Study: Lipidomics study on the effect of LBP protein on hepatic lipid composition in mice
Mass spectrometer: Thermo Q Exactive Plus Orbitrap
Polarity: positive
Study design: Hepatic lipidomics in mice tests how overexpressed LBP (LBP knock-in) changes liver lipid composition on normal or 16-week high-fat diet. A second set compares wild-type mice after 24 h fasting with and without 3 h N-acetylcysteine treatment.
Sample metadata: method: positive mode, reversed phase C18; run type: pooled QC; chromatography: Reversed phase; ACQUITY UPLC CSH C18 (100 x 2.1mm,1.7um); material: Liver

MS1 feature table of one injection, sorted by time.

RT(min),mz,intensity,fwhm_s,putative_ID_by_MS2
9.51,906.6096,4.7e7,7,PI 38:3; C47H85O13P [M+NH4]+
9.51,629.5534,3.3e7,7,
9.51,1550.1201,2.5e7,5,
9.51,1592.1671,2.0e7,6,
9.51,889.5834,1.6e7,6,C47H85O13P [M+H]+
9.55,784.5880,2.5e9,7,
9.55,1568.1674,8.6e7,5,
9.55,766.5776,2.5e7,7,C44H81NO7P+
9.56,1500.1041,2.5e7,6,
9.58,716.5255,3.9e8,7,PE 34:2; C39H74NO8P [M+H]+
9.58,746.5726,1.4e8,7,C41H80NO8P [M+H]+
9.58,748.5307,4.3e7,7,
9.58,1432.0415,1.5e7,4,
9.60,834.6034,4.8e7,12,C48H84NO8P [M+H]+
9.64,810.6033,4.4e8,7,C46H84NO8P [M+H]+
9.64,796.5879,2.3e8,7,C45H83NO8P+
9.64,778.5414,2.4e7,7,PE 39:6; C44H76NO8P [M+H]+
9.66,772.5881,1.2e8,8,C43H82NO8P [M+H]+
9.67,742.5410,2.7e8,7,PE 36:3; C41H76NO8P [M+H]+
9.67,822.6032,1.8e7,7,C47H85NO8P+
9.67,774.5464,1.2e7,6,C45H77NO7P+
9.69,764.5239,1.3e7,9,C41H76NO8P [M+Na]+
9.75,768.5925,7.8e7,7,PC O-36:4; C44H82NO7P [M+H]+
9.79,632.5279,1.3e7,5,DG 36:5; C39H66O5 [M+NH4]+
9.80,794.6083,9.1e7,7,PC O-38:5; C46H84NO7P [M+H]+
9.82,772.5881,2.5e8,6,C43H82NO8P [M+H]+
9.82,766.5414,8.1e7,9,PE 38:5; C43H76NO8P [M+H]+
9.89,834.6039,2.6e9,7,C48H84NO8P [M+H]+
9.89,1668.1992,7.9e7,6,
9.89,742.5416,5.1e7,7,PE 36:3; C41H76NO8P [M+H]+
9.89,208.6476,3.0e7,7,
9.89,208.6539,1.7e7,7,
9.89,208.8982,1.5e7,7,
9.89,906.6090,1.4e7,6,PI 38:3; C47H85O13P [M+NH4]+
9.90,860.6191,4.8e7,7,
9.92,792.5567,1.5e7,6,
9.95,724.5307,8.2e7,7,
9.95,856.5856,3.2e7,12,
9.95,798.6036,1.9e7,12,C45H85NO8P+
9.97,744.5929,2.2e7,7,
9.99,682.5436,1.0e8,5,DG 40:8; C43H68O5 [M+NH4]+
9.99,754.5412,4.2e7,6,PE 37:4; C42H76NO8P [M+H]+
9.99,687.4989,3.5e7,5,
9.99,768.5568,3.3e7,6,
10.01,750.5462,2.5e7,7,
10.04,756.5539,4.7e7,6,
10.06,734.5725,1.4e9,6,
10.06,1468.1360,3.9e7,5,
10.08,1494.1509,3.7e7,6,
10.11,731.6096,7.7e7,5,C41H84N2O6P+
10.11,782.5704,4.2e7,8,C42H82NNaO8P+
10.12,610.1866,2.3e8,5,
10.12,798.6036,3.0e7,6,C45H85NO8P+
10.17,760.5879,5.0e9,7,C42H82NO8P [M+H]+
10.17,1520.1667,2.2e8,6,
10.20,1570.1832,1.4e8,5,
10.20,1552.1358,2.0e7,5,
10.20,301.5470,1.4e7,7,
10.22,810.5134,2.1e7,7,
10.24,1602.1522,4.3e7,5,
10.24,202.6536,2.5e7,7,
10.24,1584.1043,1.5e7,5,
10.25,810.6036,3.6e9,7,C46H84NO8P [M+H]+
10.25,792.5569,5.2e8,7,PE 40:6; C45H78NO8P [M+H]+
10.25,1620.1985,9.9e7,7,
10.25,202.6475,3.9e7,7,
10.25,202.8982,1.9e7,7,
10.25,818.5713,1.3e7,6,PE 42:7; C47H80NO8P [M+H]+
10.26,836.6192,1.3e8,6,
10.27,1596.1991,2.4e7,7,
10.33,832.5856,3.4e7,6,C46H84NO8P [M+Na]+
10.33,782.5716,1.8e7,7,C42H82NNaO8P+
10.35,538.5216,4.6e7,6,Cer 34:1;O2; C34H67NO3 [M+H]+
10.35,658.5437,4.4e7,6,DG 38:6; C41H68O5 [M+NH4]+
10.35,520.5110,3.1e7,6,Cer 34:1;O2; C34H67NO3 [M+H-H2O]+
10.35,560.5033,1.4e7,4,
10.37,808.5854,5.1e7,13,
10.38,768.5574,2.4e7,7,
10.41,1598.2120,1.2e7,9,
10.43,786.6038,4.6e9,8,C44H85NO8P+
10.43,1572.1987,2.0e8,6,
10.44,663.4569,1.1e8,7,
10.44,680.4834,5.3e7,7,
10.44,764.5777,3.2e7,7,
10.44,750.5625,2.1e7,7,
10.44,814.6254,1.6e7,9,
10.48,848.6190,2.3e7,8,C49H86NO8P [M+H]+
10.52,718.5412,8.7e7,7,PE 34:1; C39H76NO8P [M+H]+
10.54,608.5275,2.0e7,11,
10.54,1554.1510,1.6e7,7,
10.54,1486.0882,1.3e7,6,
10.59,768.5567,2.2e9,7,
10.59,1536.1040,2.5e8,5,
10.59,627.5378,2.0e7,7,
10.59,820.6240,1.6e7,7,PC O-40:6; C48H86NO7P [M+H]+
10.61,794.5721,5.0e7,6,PE 40:5; C45H80NO8P [M+H]+
10.61,796.6244,1.3e7,7,
10.63,824.6191,3.5e7,5,C47H86NO8P [M+H]+
10.63,790.6127,1.4e7,5,
10.65,634.5434,1.8e8,5,
10.65,748.5886,2.8e7,5,C41H82NO8P [M+H]+
10.65,718.5779,1.6e7,7,PC O-32:1; C40H80NO7P [M+H]+
10.65,790.5379,1.6e7,11,
10.67,836.6189,1.9e8,6,
10.67,639.4988,4.1e7,4,
10.70,834.6013,5.5e7,7,C46H86NNaO8P+
10.72,812.6192,1.6e9,7,C46H87NO8P+
10.72,1624.2300,3.8e7,5,
10.72,203.1514,1.7e7,7,
10.74,745.6232,1.2e7,8,C42H85N2O6P [M+H]+
10.76,1556.1675,1.7e7,7,
10.76,794.6090,1.2e7,5,PC O-38:5; C46H84NO7P [M+H]+
10.78,744.5569,4.0e8,7,
10.78,774.6037,1.1e8,7,
10.78,776.5619,3.4e7,7,C45H79NO7P+
10.78,1488.1053,2.1e7,6,
10.79,752.5619,2.2e7,7,
10.81,824.6192,1.1e8,6,C47H86NO8P [M+H]+
10.81,720.5935,6.8e7,6,C40H83NO7P+
10.81,800.6197,4.3e7,7,C45H86NO8P [M+H]+
10.81,766.5390,1.3e7,9,
10.86,746.6087,7.3e7,8,
10.89,663.4985,1.2e8,6,
10.89,679.4732,1.6e7,6,
10.91,658.5439,2.4e8,6,DG 38:6; C41H68O5 [M+NH4]+
10.95,684.5590,1.0e8,7,DG 40:7; C43H70O5 [M+NH4]+
10.95,689.5140,6.2e7,6,
10.95,796.6240,2.6e7,7,
10.95,782.5720,2.5e7,8,
10.95,712.5906,1.3e7,6,
11.01,794.5726,3.6e7,7,PE 40:5; C45H80NO8P [M+H]+
11.01,822.6014,1.7e7,6,C45H86NNaO8P+
11.03,800.6193,1.1e8,6,C45H86NO8P [M+H]+
11.05,838.6351,7.4e7,7,
11.05,862.6349,6.5e7,7,C50H88NO8P [M+H]+
11.07,770.5725,8.5e7,6,PE 38:3; C43H80NO8P [M+H]+
11.07,792.5549,1.4e7,6,
11.09,812.6191,5.6e7,7,C46H87NO8P+
11.13,684.2062,2.6e8,6,
11.13,752.5619,6.4e7,6,
11.15,782.5722,3.4e7,7,
11.15,772.6241,1.4e7,6,C44H87NO7P+
11.23,784.5859,4.1e7,6,C42H84NNaO8P+
11.25,762.6037,2.4e8,7,C42H85NO8P+
11.27,634.5434,8.4e7,6,
11.27,639.4985,4.3e7,6,
11.27,807.6381,1.5e7,7,
11.29,785.6567,8.6e7,7,C45H89N2O6P [M+H]+
11.29,665.5148,1.7e7,6,
11.29,826.6347,1.5e7,7,C47H89NO8P+
11.31,660.5591,6.0e7,8,DG 38:5; C41H70O5 [M+NH4]+
11.31,781.6246,1.3e7,9,C43H87N2O6P [M+Na]+
11.33,759.6404,1.5e8,7,C43H88N2O6P+
11.33,810.6014,7.6e7,12,
11.35,788.6193,1.4e9,7,C44H86NO8P [M+H]+
11.35,1576.2301,3.2e7,5,
11.37,796.5875,3.2e7,6,
11.37,686.5748,1.3e7,7,DG 40:6; C43H72O5 [M+NH4]+
11.38,838.6347,1.3e8,7,
11.40,860.6173,1.5e7,7,
11.42,811.6716,8.0e7,6,C47H92N2O6P+
11.42,833.6538,1.7e7,6,C47H91N2O6P [M+Na]+
11.46,807.6386,1.3e7,6,
11.48,785.6565,4.5e7,7,C45H89N2O6P [M+H]+
11.50,522.5995,1.5e7,6,
11.54,610.5434,3.4e8,7,
11.54,615.4981,2.6e8,6,
11.54,631.4726,2.3e7,6,
11.54,313.2747,2.1e7,7,
11.54,575.5055,2.0e7,6,C37H68O5 [M+H-H2O]+
11.54,1208.0070,1.3e7,6,
11.56,337.2747,1.9e7,9,C21H37O3+
11.58,814.6347,2.2e8,7,C46H88NO8P [M+H]+
11.58,836.6168,2.2e7,7,C46H88NNaO8P+
11.60,566.5525,1.5e7,6,Cer 36:1;O2; C36H71NO3 [M+H]+
11.62,636.5592,4.8e8,6,DG 36:3; C39H70O5 [M+NH4]+
11.62,641.5138,2.1e8,7,
11.62,657.4883,2.1e7,7,
11.62,601.5218,1.9e7,6,C39H70O5 [M+H-H2O]+
11.62,619.5324,1.5e7,6,
11.62,339.2905,1.5e7,7,
11.68,746.5726,4.3e7,9,
11.72,796.5882,3.8e7,8,PE 40:4; C45H82NO8P [M+H]+
11.74,686.5753,1.7e7,6,DG 40:6; C43H72O5 [M+NH4]+
11.74,691.5303,1.7e7,8,
11.85,799.6721,3.2e7,8,C46H92N2O6P+
11.88,667.5302,3.4e7,8,
11.88,662.5752,3.1e7,7,DG 38:4; C41H72O5 [M+NH4]+
11.88,840.6512,1.6e7,7,
11.92,773.6563,5.9e7,7,C44H90N2O6P+
11.92,795.6385,2.1e7,7,C44H89N2O6P [M+Na]+
12.08,691.5306,2.6e7,6,
12.08,686.5756,2.1e7,6,DG 40:6; C43H72O5 [M+NH4]+
12.17,758.2252,2.4e8,7,
12.17,693.5457,2.0e7,7,
12.17,688.5905,1.4e7,7,
12.37,790.6352,2.4e7,5,PC 36:0; C44H88NO8P [M+H]+
12.39,835.6692,1.3e8,8,C47H93N2NaO6P+
12.39,1626.3676,1.3e7,5,
12.41,813.6877,7.7e8,7,C47H94N2O6P+
12.43,816.6505,3.5e7,10,PC 38:1; C46H90NO8P [M+H]+
12.43,667.5306,2.1e7,6,
12.46,662.5749,1.1e8,6,DG 38:4; C41H72O5 [M+NH4]+
12.48,787.6719,1.3e9,6,
12.48,612.5589,1.3e8,6,DG 34:1; C37H70O5 [M+NH4]+
12.48,809.6538,9.3e7,8,
12.48,617.5143,6.4e7,7,C37H70NaO5+
12.48,577.5209,1.5e7,7,C37H69O4+
12.48,313.2747,1.4e7,6,
12.54,638.5749,2.3e8,7,DG 36:2; C39H72O5 [M+NH4]+
12.54,339.2905,3.3e7,9,C21H39O3+
12.54,603.5373,1.6e7,7,C39H71O4+
12.56,643.5298,1.5e8,6,
12.56,659.5041,1.8e7,7,
12.56,1264.0699,1.3e7,5,
12.69,664.5903,3.0e7,6,DG 38:3; C41H74O5 [M+NH4]+
12.69,669.5455,2.5e7,8,
12.73,620.6002,3.5e7,6,
12.73,642.5823,1.7e7,6,
12.73,602.5894,1.5e7,6,Cer 40:2;O2; C40H77NO3 [M+H-H2O]+
12.77,594.5846,3.9e7,5,
12.77,616.5669,2.2e7,7,
12.77,576.5736,1.9e7,5,
12.80,832.6671,1.8e7,7,
12.84,646.6166,2.7e7,6,Cer 42:3;O2; C42H79NO3 [M+H]+
12.84,668.5986,2.2e7,6,C42H79NNaO3+
12.86,801.6881,2.4e7,8,
12.89,806.6513,3.5e7,6,
12.89,784.6697,2.9e7,6,HexCer 40:1;O2; C46H89NO8 [M+H]+
12.91,620.6008,2.0e7,6,
12.91,642.5830,2.0e7,6,
12.95,269.2275,3.1e7,6,
12.95,669.5463,1.4e7,5,
13.04,801.6883,2.0e8,7,
13.04,823.6700,6.6e7,7,
13.12,832.2443,1.7e8,6,
13.12,269.2274,3.2e7,6,
13.35,630.5831,1.3e7,7,
13.41,647.4621,1.6e8,7,
13.48,749.5508,2.1e7,7,
13.48,727.5693,1.6e7,7,
13.48,619.5300,1.5e7,7,
13.50,744.5958,3.6e7,7,
13.55,815.7032,5.2e8,7,C47H96N2O6P+
13.55,837.6847,1.3e8,7,
13.59,645.5459,1.3e7,8,
13.77,670.6138,7.0e7,7,
13.77,1318.2376,1.4e7,7,
13.80,648.6320,1.8e8,7,Cer 42:2;O2; C42H81NO3 [M+H]+
13.80,630.6213,7.5e7,7,
13.86,622.6162,1.7e8,7,Cer 40:1;O2; C40H79NO3 [M+H]+
13.86,604.6055,7.8e7,7,
13.86,644.5982,6.5e7,7,C40H79NNaO3+
13.86,1266.2064,2.0e7,7,
13.91,906.2630,1.7e8,5,
13.91,812.7007,1.5e7,6,HexCer 42:1;O2; C48H93NO8 [M+H]+
13.93,834.6828,1.3e7,6,
13.99,670.6142,1.3e7,8,
14.06,829.7193,1.3e7,8,
14.08,269.2273,1.9e9,6,
14.08,213.1647,2.3e7,6,C16H21+
14.08,201.1646,1.3e7,6,
14.23,814.6743,6.8e7,7,
14.37,658.6140,3.9e7,7,C41H81NNaO3+
14.39,636.6321,6.9e7,7,Cer 41:1;O2; C41H81NO3 [M+H]+
14.39,618.6213,3.0e7,7,
14.60,980.2829,1.4e8,7,
14.64,269.2274,1.9e7,7,
14.83,650.6478,1.5e8,7,Cer 42:1;O2; C42H83NO3 [M+H]+
14.83,632.6370,6.1e7,7,
14.83,672.6295,5.1e7,7,
14.97,812.6584,3.7e8,7,
14.97,795.6320,1.3e8,7,
14.97,817.6129,9.4e7,7,
14.97,840.6893,5.8e7,7,
15.12,269.2273,1.9e8,5,
15.17,1054.3016,1.6e8,6,
15.21,972.7746,2.4e7,5,
15.21,977.7302,1.4e7,5,
15.35,972.7746,3.6e7,6,
15.35,1440.9954,2.8e7,7,
15.41,917.7458,1.6e7,12,
15.41,966.7585,1.6e7,7,TG 60:13; C63H96O6 [M+NH4]+
15.43,1467.0097,1.8e8,7,
15.43,599.5057,1.6e8,8,
15.43,1449.9839,5.5e7,7,
15.43,942.7577,5.4e7,10,TG 58:11; C61H96O6 [M+NH4]+
15.43,1471.9631,2.6e7,10,
15.47,992.7742,6.0e7,5,
15.47,840.7107,2.6e7,22,TG 50:6; C53H90O6 [M+NH4]+
15.47,938.7835,2.1e7,6,
15.49,943.7611,3.7e7,10,
15.51,764.6793,2.2e7,6,
15.53,1493.0259,2.8e7,6,
15.53,790.6949,1.9e7,14,TG 46:3; C49H88O6 [M+NH4]+
15.55,866.7264,3.7e7,25,TG 52:7; C55H92O6 [M+NH4]+
15.57,1128.3206,1.5e8,6,
15.59,916.7425,2.4e7,9,
15.61,890.7267,2.1e7,5,
15.69,968.7737,6.9e7,6,TG 60:12; C63H98O6 [M+NH4]+
15.71,890.7836,3.9e7,6,C55H104NO7+
15.75,942.7578,6.5e7,6,TG 58:11; C61H96O6 [M+NH4]+
15.77,892.7420,1.7e8,7,TG 54:8; C57H94O6 [M+NH4]+
15.79,918.7574,3.4e8,11,
15.79,1469.0256,9.0e7,8,
15.79,599.5059,4.7e7,8,
15.79,601.5216,4.0e7,8,
15.79,1451.9989,2.3e7,8,
15.85,944.7731,3.3e8,6,TG 58:10; C61H98O6 [M+NH4]+
15.85,1495.0410,1.8e7,9,
15.85,973.8071,1.3e7,7,
15.91,968.7736,2.8e8,6,TG 60:12; C63H98O6 [M+NH4]+
15.91,1202.3395,1.1e8,5,
15.91,994.7900,4.2e7,6,
15.91,816.7108,3.1e7,7,
15.92,973.7294,1.5e7,6,
15.94,868.7418,3.8e8,16,
15.94,923.7131,1.4e7,6,
15.96,873.6976,2.0e7,9,
15.98,842.7263,1.8e8,5,TG 50:5; C53H92O6 [M+NH4]+
15.98,776.7523,1.5e7,5,
15.99,899.7131,3.3e7,10,C57H96O6 [M+Na]+
15.99,766.6951,2.4e7,5,TG 44:1; C47H88O6 [M+NH4]+
16.01,906.7579,2.9e7,5,TG 55:8; C58H96O6 [M+NH4]+
16.03,792.7106,9.5e7,6,
16.03,932.7736,1.7e7,6,TG 57:9; C60H98O6 [M+NH4]+
16.03,856.7419,1.6e7,16,TG 51:5; C54H94O6 [M+NH4]+
16.05,818.7262,3.7e8,5,
16.05,892.7993,2.3e7,5,C55H106NO7+
16.08,894.7575,7.5e8,15,TG 54:7; C57H96O6 [M+NH4]+
16.08,970.7892,1.8e8,5,TG 60:11; C63H100O6 [M+NH4]+
16.08,1471.0409,2.8e7,7,
16.08,601.5219,2.7e7,7,C39H70O5 [M+H-H2O]+
16.08,928.8358,1.4e7,9,
16.10,844.7419,9.3e8,7,TG 50:4; C53H94O6 [M+NH4]+
16.10,944.7732,3.9e8,5,TG 58:10; C61H98O6 [M+NH4]+
16.10,849.6971,1.9e7,8,C53H94NaO6+
16.10,914.8210,1.6e7,7,
16.10,949.7294,1.4e7,5,C61H98NaO6+
16.14,940.8366,2.3e7,15,
16.14,954.8517,2.0e7,15,
16.14,269.2273,1.7e7,6,
16.16,870.7577,1.5e9,15,
16.16,1277.3585,1.2e8,5,
16.16,1276.3577,8.8e7,4,
16.16,875.7128,4.1e7,6,
16.16,217.6860,1.8e7,15,
16.17,882.7574,2.2e7,21,TG 53:6; C56H96O6 [M+NH4]+
16.21,1004.8681,2.6e7,6,
16.21,888.7685,1.5e7,6,
16.23,920.7733,2.4e9,6,
16.23,946.7888,5.7e8,7,
16.23,925.7286,4.2e7,7,
16.23,970.7895,4.0e7,6,TG 60:11; C63H100O6 [M+NH4]+
16.23,990.8527,3.0e7,6,
16.23,230.1895,2.3e7,7,
16.23,230.1968,1.9e7,5,
16.23,230.4403,1.5e7,7,
16.26,832.7422,5.9e7,7,TG 49:3; C52H94O6 [M+NH4]+
16.28,951.7449,1.3e7,9,
16.32,858.7580,1.6e8,6,TG 51:4; C54H96O6 [M+NH4]+
16.34,884.7735,1.0e8,6,
16.36,1350.3767,6.4e7,5,
16.36,927.7432,2.5e7,13,
16.36,1356.3747,1.5e7,4,
16.37,922.7886,1.4e9,5,
16.37,908.7729,5.8e7,5,TG 55:7; C58H98O6 [M+NH4]+
16.37,901.7285,4.0e7,11,
16.37,966.8526,3.4e7,5,
16.37,980.8674,3.2e7,5,
16.37,951.8167,2.2e7,10,
16.37,992.8693,1.7e7,5,
16.37,1006.8857,1.5e7,5,
16.37,230.6935,1.5e7,5,
16.37,998.8209,1.4e7,9,TG 62:11; C65H104O6 [M+NH4]+
16.39,896.7735,2.9e9,5,
16.39,972.8050,9.7e7,11,TG 60:10; C63H102O6 [M+NH4]+
16.39,224.1897,3.3e7,5,
16.39,934.7887,2.1e7,7,TG 57:8; C60H100O6 [M+NH4]+
16.39,224.4404,2.0e7,5,
16.39,224.1968,1.8e7,7,
16.41,794.7263,1.1e8,4,
16.43,820.7421,9.3e8,5,TG 48:2; C51H94O6 [M+NH4]+
16.43,549.4898,1.6e7,7,C35H65O4+
16.43,547.4745,1.3e7,6,
16.44,846.7579,3.9e9,5,TG 50:3; C53H96O6 [M+NH4]+
16.44,211.6861,4.9e7,5,
16.44,575.5059,4.0e7,9,C37H67O4+
16.44,916.8370,3.8e7,5,C58H110NO6+
16.44,930.8521,3.3e7,5,
16.44,851.7138,2.9e7,4,C53H96O6 [M+Na]+
16.44,211.9369,2.8e7,5,
16.44,211.6926,2.2e7,5,
16.44,211.9433,1.3e7,5,
16.46,573.4900,2.5e7,5,
16.46,829.7327,1.3e7,6,C53H96O6 [M+H]+
16.48,877.7283,2.9e7,8,
16.48,1701.4967,2.7e7,4,
16.48,601.5219,1.8e7,9,C39H70O5 [M+H-H2O]+
16.50,872.7735,5.6e9,7,
